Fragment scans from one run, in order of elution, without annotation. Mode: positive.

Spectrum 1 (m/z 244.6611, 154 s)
strong (>30%): 230.107 215.085 217.100 202.075
medium (5-30%): 156.084 214.077 216.091 218.106 182.066 203.082 189.103 228.073 84.085 130.071 86.101 234.958 215.047 157.089 147.117 172.078
weak (<5%): 84.050 98.980

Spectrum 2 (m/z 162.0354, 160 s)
strong (>30%): 116.053 144.048 134.063 89.043
medium (5-30%): 117.057 145.053 143.039 133.056 146.064 107.053 106.070 117.040
weak (<5%): 128.028 105.060 79.060 119.024 90.046 148.044

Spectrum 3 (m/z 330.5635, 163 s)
strong (>30%): 162.059 282.032
medium (5-30%): 264.021 256.052 238.042 220.031 208.064 210.047 163.062 254.037 300.042 228.058 202.021 246.011
weak (<5%): 144.048 134.064 283.034 192.036 190.054 236.028

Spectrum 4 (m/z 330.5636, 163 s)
strong (>30%): 162.059 282.031
medium (5-30%): 264.021 238.042 256.052 163.062 220.031 208.064 210.047 254.037 228.057 202.021 300.042 246.011 144.048
weak (<5%): 192.037 134.064 283.035 236.028 190.053

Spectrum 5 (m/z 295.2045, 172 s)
strong (>30%): 206.122 107.053 278.178
medium (5-30%): 161.111 84.086 252.050 102.096 136.075 234.038 110.074 149.066 173.027 130.125 224.052 130.090 208.062 162.059 268.043 210.046 238.045 279.179
weak (<5%): 206.043

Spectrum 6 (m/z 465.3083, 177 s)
strong (>30%): 465.309 171.152 100.080 130.090
medium (5-30%): 256.054 201.163 349.215 237.102 238.041 317.255 107.051 129.106 110.073 213.124 172.159 116.074 208.071 239.118 363.053 162.059 235.109 206.119

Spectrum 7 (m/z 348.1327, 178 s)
strong (>30%): 348.133 330.122 132.048 244.110
medium (5-30%): 248.144 331.127 105.061 216.116 313.098 133.050 129.104 120.084 245.116 136.079
weak (<5%): 176.076 303.187 194.060 332.132 346.184 249.127 329.112 86.101

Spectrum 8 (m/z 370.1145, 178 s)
strong (>30%): 179.121 370.115 350.208 351.213
medium (5-30%): 368.238 84.086 110.075 262.194 180.124 367.237 324.196 136.078 130.091 348.134 137.073 263.192 308.197 182.088 138.060 70.071 330.121 235.108

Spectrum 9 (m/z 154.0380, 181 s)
strong (>30%): 128.052 146.064
medium (5-30%): 129.051 145.053 117.060 105.049
weak (<5%): 118.071

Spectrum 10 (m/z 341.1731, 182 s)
strong (>30%): 246.047 258.047 306.050 297.148 322.141 166.054 108.049 188.086 294.050 341.174 291.027 247.054 126.059 138.059
medium (5-30%): 232.031 243.080 162.106 146.064 137.065 279.030 296.164 266.037

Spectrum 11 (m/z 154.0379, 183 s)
strong (>30%): 128.053 146.064
medium (5-30%): 129.056 145.057 130.071 132.050 144.048 117.059

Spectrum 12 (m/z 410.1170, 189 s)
strong (>30%): 410.117
medium (5-30%): 343.145 325.137 110.075
weak (<5%): 352.075 361.157 294.033 307.125 313.135 366.091 136.081 331.145 254.005 164.072 146.063 130.090 295.123 344.149 206.120 120.087 209.073 312.043

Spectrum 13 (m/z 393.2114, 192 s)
strong (>30%): 393.212
medium (5-30%): 216.093 300.114 240.091 86.101 241.144
weak (<5%): 246.103 136.079 84.085 204.091 230.109 241.106 107.091 129.106 279.133 217.092 301.116 268.091 391.215 272.118 121.107 156.081

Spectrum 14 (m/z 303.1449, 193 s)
strong (>30%): 159.096 231.124 303.144 132.085
medium (5-30%): 130.069 144.085 170.063 160.097 142.068 285.124 116.076 283.110 84.084 232.126 171.094 144.140 120.084 238.041 301.117 133.089 164.072 114.060

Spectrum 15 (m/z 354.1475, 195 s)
strong (>30%): 152.074 130.069 150.058 225.092 163.089 281.130 267.115
medium (5-30%): 207.080 249.103 159.096 134.064 124.079 275.119 110.075 136.079 181.101 292.150 279.112 263.115 146.063 84.085 164.073

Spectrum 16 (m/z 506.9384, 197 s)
strong (>30%): 289.142 221.095 374.194 342.168 177.106 195.080 257.117 267.101
medium (5-30%): 134.064 239.105 392.206 180.069 238.123 317.138 245.153 70.070 136.080 224.107 256.133 127.091 151.090 153.069

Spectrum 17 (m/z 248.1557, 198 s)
strong (>30%): 225.094 155.122
medium (5-30%): 112.116 226.098 210.069 223.031 107.053 113.075 84.085 120.062 131.054 182.077 119.052 91.059 241.043 179.089 129.142 207.084
weak (<5%): 209.044 104.065 197.099 211.076

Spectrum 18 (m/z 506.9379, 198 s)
strong (>30%): 289.143 342.168 221.096 374.195 177.107 195.079 257.118 134.064 267.099
medium (5-30%): 151.091 317.136 180.070 136.080 392.206 167.085 299.126 179.085 256.133 162.058 239.105 127.091 245.152

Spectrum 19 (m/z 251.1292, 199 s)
strong (>30%): 223.031 225.094 226.098 241.041 205.020 155.122 234.954 84.085
medium (5-30%): 107.053 113.075 112.116 209.044 156.124 187.033 211.072 113.119 131.054 104.065 103.057 210.071 155.088 226.062

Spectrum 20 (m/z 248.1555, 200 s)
strong (>30%): 225.095 155.121
medium (5-30%): 112.116 91.058 210.071 226.098 113.075 84.086 131.053 107.054 179.089 241.041 223.031 211.075 103.058 207.084 119.055 156.125 129.142 104.065 205.019 135.122

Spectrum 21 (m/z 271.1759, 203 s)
strong (>30%): 107.053 155.122 150.071 112.116
medium (5-30%): 191.074 165.094 84.085 163.079 135.048 206.122 105.074 113.076 121.069 151.078 119.053 133.068 135.086 133.106 134.076 108.057 132.059 152.074

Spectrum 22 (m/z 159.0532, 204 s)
strong (>30%): 116.053 144.048
medium (5-30%): 89.043 120.047 106.998 125.006 134.062 92.053 116.979 94.069 91.061 97.010 115.058 105.044 79.000

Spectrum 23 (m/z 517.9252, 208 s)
strong (>30%): 159.095 289.141 374.194 342.168 221.095 392.206 130.068 195.081
medium (5-30%): 257.114 317.139 267.103 177.106 136.078 134.064 290.147 299.127 189.127 160.096 239.105 204.106 245.152 153.071

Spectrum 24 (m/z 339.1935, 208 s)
strong (>30%): 196.100
medium (5-30%): 197.085 164.075 136.080 182.085 181.099 151.080 126.095 163.091 137.087 178.126 273.127 161.111 124.080
weak (<5%): 138.092 248.067 229.157 120.083 84.085 162.059 259.112 110.073

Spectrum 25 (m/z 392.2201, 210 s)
strong (>30%): 319.175 199.147 98.100 171.153
medium (5-30%): 120.085 86.101 155.122 320.178 200.150 166.091 99.103 227.143 164.074
weak (<5%): 88.080 178.092 167.095 181.137 145.103 142.125 177.057 136.079 259.084

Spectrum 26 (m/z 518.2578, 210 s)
strong (>30%): 159.096 289.142 221.096 342.169 130.069 257.118
medium (5-30%): 374.196 195.080 177.106 205.090 392.204 136.080 317.137 267.101 206.121 239.105 132.084 160.099 132.106 134.065 86.101 299.129

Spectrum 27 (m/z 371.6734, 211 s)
strong (>30%): 110.075 217.137 153.069 245.131 120.085
medium (5-30%): 70.070 181.064 170.096 142.036 111.059 218.140 139.053 232.077 121.046 86.101 84.049 171.025 127.036 154.067 233.168 83.065 181.101

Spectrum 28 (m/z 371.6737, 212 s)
strong (>30%): 110.075 217.137 153.070 245.132 120.084
medium (5-30%): 70.070 111.059 170.096 121.047 181.064 139.054 142.036 218.140 171.026 86.101 84.049 93.049 127.036 154.067 233.167 232.079 181.100

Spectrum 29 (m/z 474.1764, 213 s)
strong (>30%): 474.177
medium (5-30%): 206.121 236.131 472.283 455.255
weak (<5%): 137.063 307.204 472.157 277.193 324.228 250.147 306.221 235.147 207.126 107.052 294.220 237.135 205.136 456.258 276.212 220.134 179.071

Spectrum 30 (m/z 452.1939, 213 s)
strong (>30%): 452.192 299.186 239.179
medium (5-30%): 273.172 427.202 126.097 300.189 215.129 159.094 180.105 187.091 260.058 412.109 157.991 188.035 409.195 221.095 230.131 136.079 450.261 376.143 164.073

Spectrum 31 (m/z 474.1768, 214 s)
strong (>30%): 474.177 206.121
medium (5-30%): 472.282 236.131 455.256 137.064 250.148
weak (<5%): 456.259 207.123 472.156 107.053 324.234 277.195 307.206 205.137 235.146 306.220 294.220 179.075 220.137 276.208 149.065

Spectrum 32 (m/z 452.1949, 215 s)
strong (>30%): 146.085 452.194 239.179 100.080
medium (5-30%): 299.186 259.169 156.068 126.096 86.099 120.085 450.187 180.105 427.203 213.163 206.120 182.084 279.175 412.112 147.086 116.075 136.079 166.091

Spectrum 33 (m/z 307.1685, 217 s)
strong (>30%): 164.074 136.080 138.095
medium (5-30%): 152.075 165.078 124.080 137.083
weak (<5%): 139.098 182.085 126.096 122.064

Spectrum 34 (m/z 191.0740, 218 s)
strong (>30%): 144.048 162.059 116.054
medium (5-30%): 146.063 184.032 145.051 165.014 110.066 124.080 166.021 91.056 156.054 135.047 180.039 163.063 161.066 147.046 163.030 89.041 107.056 161.021 117.060

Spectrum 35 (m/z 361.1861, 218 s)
strong (>30%): 289.165 361.186
medium (5-30%): 290.169

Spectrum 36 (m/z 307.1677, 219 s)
strong (>30%): 164.074 136.079 138.095
medium (5-30%): 152.075 124.079 165.077
weak (<5%): 122.065 137.082 126.095 139.098 182.085

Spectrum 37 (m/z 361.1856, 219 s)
strong (>30%): 289.165 361.185
medium (5-30%): 290.169

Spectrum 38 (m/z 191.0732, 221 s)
strong (>30%): 144.048 162.058 116.053
medium (5-30%): 110.063 184.033 124.078 180.038 138.094 89.043 163.061 146.063 117.055 182.064 161.064
weak (<5%): 173.069 95.054 115.056 128.052 147.043 168.073

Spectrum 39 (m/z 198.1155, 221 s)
strong (>30%): 124.079 174.988 138.095 110.063 176.986
medium (5-30%): 158.974 194.995 96.086 156.978 81.064 138.966 93.073 106.995 120.957 183.056 125.086 96.049 123.071 92.053 80.055 156.957 193.000

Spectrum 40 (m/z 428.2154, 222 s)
strong (>30%): 110.075 273.127 217.136 245.132 86.101
medium (5-30%): 120.084 232.078 255.115 274.127 101.076 218.140 84.048 138.096 70.070 208.110 217.108 209.097 233.167 409.105 182.084 215.051 181.103

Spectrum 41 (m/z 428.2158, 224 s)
strong (>30%): 273.127 110.075 217.137 245.132
medium (5-30%): 86.101 120.085 232.078 255.116 274.130 101.075 70.071 181.101 171.026 138.094 208.111 218.140 425.217 93.049 363.142 83.065 329.131 84.049

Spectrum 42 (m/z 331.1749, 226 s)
strong (>30%): 259.155 331.176
medium (5-30%): 329.151 260.159 132.046

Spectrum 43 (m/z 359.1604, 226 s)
strong (>30%): 359.160 204.067
medium (5-30%): 206.047 86.100 357.183 289.166 221.070 146.062 327.132 199.184 105.073 205.070 130.090 256.051 120.084
weak (<5%): 136.082 238.045 164.075 191.059 96.049 103.058 253.095

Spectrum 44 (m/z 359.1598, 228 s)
strong (>30%): 359.161 204.067
medium (5-30%): 357.184 206.046 243.092 86.100 131.053 105.074 331.063 289.165 146.061 335.072 205.071 245.187 238.038 130.093 332.069 147.071 207.044
weak (<5%): 244.096 95.088 157.104

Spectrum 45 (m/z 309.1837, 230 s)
strong (>30%): 126.095 166.090 138.095 83.090 136.079 164.074 124.079
medium (5-30%): 291.171 263.171 95.090 167.093 152.074 148.080 292.181 120.085 107.054 165.080 127.099 84.091 249.163 243.089
weak (<5%): 247.080

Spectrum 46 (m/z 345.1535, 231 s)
strong (>30%): 345.155 273.134
medium (5-30%): 287.152 274.135 299.105 107.089 327.104
weak (<5%): 309.086 123.084 215.133 163.118 243.087 183.119 169.106 107.055 272.216 201.166 282.105 131.088 187.114 251.080 299.045

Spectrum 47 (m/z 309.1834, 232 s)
strong (>30%): 126.095 166.089 138.095 164.074 83.090 136.079
medium (5-30%): 124.080 291.174 148.079 120.085 107.054 84.090 167.093 127.097 93.073 147.121 152.075 131.088 119.089 263.180 182.085 123.083

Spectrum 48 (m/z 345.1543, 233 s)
strong (>30%): 273.134 345.153
medium (5-30%): 287.149 299.105 274.136 327.098 309.090 133.105 147.121 93.072
weak (<5%): 117.075 275.136 291.080 157.107 255.083 70.071 155.092 256.050 137.064 215.127 282.105 185.071

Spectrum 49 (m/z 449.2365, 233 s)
strong (>30%): 377.216 449.237
medium (5-30%): 378.220 308.116 124.079 325.139 180.103 216.104 190.051
weak (<5%): 290.108 164.072 159.095 263.107 182.083 110.075 156.080 254.068 130.070 307.137 379.223 120.085 291.143

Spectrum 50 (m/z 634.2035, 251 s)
strong (>30%): 536.236 537.239
medium (5-30%): 534.220 554.246 538.236 319.167 166.090 301.157
weak (<5%): 194.084 273.163 518.227 522.248

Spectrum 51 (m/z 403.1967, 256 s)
strong (>30%): 331.176 403.195
medium (5-30%): 332.179 345.191 273.171
weak (<5%): 333.180

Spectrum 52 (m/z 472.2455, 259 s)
strong (>30%): 180.105
medium (5-30%): 347.161 303.172 181.109 351.186 168.069 247.089 369.198 451.170 156.080 124.079 110.075 157.083
weak (<5%): 387.210 229.078 469.312 333.174 433.157 348.166 304.177 470.315

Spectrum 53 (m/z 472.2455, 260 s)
strong (>30%): 180.105
medium (5-30%): 347.162 303.172 181.109 351.186 156.081 168.069 405.247 124.080 469.311
weak (<5%): 369.197 348.162 247.087 451.167 110.075 157.084

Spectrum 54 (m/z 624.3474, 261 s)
strong (>30%): 466.235 467.241 468.248 591.318
medium (5-30%): 373.178 464.221 465.225 592.322 343.168 344.174 469.251 622.030 589.303 374.182 180.106
weak (<5%): 394.216 301.157 303.172 438.206 496.246 497.251 590.305

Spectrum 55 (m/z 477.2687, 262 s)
strong (>30%): 477.269 405.248
medium (5-30%): 406.250
weak (<5%): 351.186 126.025 369.194 247.086 462.271 407.255 180.106

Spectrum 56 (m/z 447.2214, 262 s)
strong (>30%): 375.202 447.221
medium (5-30%): 376.205 387.079 317.190 369.068 267.173 271.208 137.064 180.104 250.143 133.106 445.250 389.215 375.142 156.082
weak (<5%): 81.075 255.215 287.171 253.196 120.086 275.134

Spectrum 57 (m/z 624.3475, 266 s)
strong (>30%): 373.178 466.235
medium (5-30%): 465.225 464.220 467.238 591.318 374.181 499.267 468.249 299.142 496.245 589.302 498.260 180.105 593.333 497.250 343.168 592.320 590.306 344.175 421.239 406.214

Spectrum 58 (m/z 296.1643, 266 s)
strong (>30%): 285.162 124.080 211.126 125.085 136.079 164.075 271.147 225.143
medium (5-30%): 269.132 253.197 96.084 270.137 286.166 110.063 226.146 283.148 126.095 212.131 193.039 239.163 232.126 180.107

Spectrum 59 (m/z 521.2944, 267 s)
strong (>30%): 521.294 449.274
medium (5-30%): 450.276
weak (<5%): 148.008 343.167 519.291 519.411 344.175 378.156 180.106 126.025 449.190

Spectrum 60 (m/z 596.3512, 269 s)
strong (>30%): 344.174 343.168 345.179 593.333
medium (5-30%): 470.265 468.250 469.257 594.337 462.269 471.268 596.352 346.182 337.255
weak (<5%): 463.271

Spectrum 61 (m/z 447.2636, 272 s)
strong (>30%): 447.260 375.238
medium (5-30%): 376.241 124.079 445.260 110.075
weak (<5%): 253.196 140.110 159.120 404.291 377.245 156.079 137.062

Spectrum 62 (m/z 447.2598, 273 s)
strong (>30%): 375.239 447.259
medium (5-30%): 376.242 124.080
weak (<5%): 140.111 445.258 110.076 253.199

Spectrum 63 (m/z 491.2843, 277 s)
strong (>30%): 491.284 419.264
medium (5-30%): 420.267 489.319
weak (<5%): 369.197 351.187 472.344 421.268

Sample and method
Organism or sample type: Mus musculus
Acquired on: impact
Extract: 50% methanol
Infection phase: post
Time: day 35 post-infection
Latitude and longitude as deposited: 32.84 N, 117.26 W
Method: LC-MS C18 positive ESI, maXis Impact
Treatment: Trypanosoma cruzi infection (CL+Luc)
Material: feces
Health: Chagas disease (infected)
